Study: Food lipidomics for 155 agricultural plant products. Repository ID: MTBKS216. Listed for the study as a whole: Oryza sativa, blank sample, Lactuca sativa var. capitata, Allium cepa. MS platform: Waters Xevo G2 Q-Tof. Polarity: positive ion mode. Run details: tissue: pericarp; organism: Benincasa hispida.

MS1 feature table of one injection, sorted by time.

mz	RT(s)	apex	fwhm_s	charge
147.931	3	1.1e3	2	-
149.024	3	3.6e2	1	-
188.957	4	6.8e2	3	-
171.136	5	4.8e2	2	-
139.117	5	4.1e2	3	-
144.983	6	7.4e2	5	-
213.186	6	3.4e2	4	-
171.154	6	6.6e2	2	-
391.289	7	3.7e2	2	-
197.006	7	4.8e2	2	-
188.961	7	1.2e3	5	-
170.127	8	7.2e2	1	-
207.153	8	3.9e2	2	-
128.108	8	3.7e2	2	-
156.142	8	3.6e2	2	-
146.980	8	4.1e2	3	-
149.021	9	3.6e2	2	-
227.202	9	3.8e2	2	-
190.957	9	7.9e2	8	-
391.278	9	3.9e2	2	-
151.118	9	3.3e2	2	-
185.156	10	3.5e2	2	-
188.952	10	3.8e2	3	-
149.931	10	1.1e3	12	-
147.931	11	9.5e2	9	-
188.958	11	7.0e2	4	-
199.170	11	4.7e2	3	-
190.955	12	8.1e2	2	-
190.959	12	6.1e2	10	-
170.126	13	7.8e2	1	-
182.984	13	7.5e2	1	-
197.001	13	6.2e2	7	1
146.983	13	4.7e2	2	-
149.023	13	4.0e2	2	-
426.097	14	9.4e2	5	-
134.081	14	4.7e2	4	-
184.086	14	4.4e2	5	-
189.073	15	1.0e3	3	-
331.092	15	8.8e2	5	-
427.091	15	5.8e2	6	-
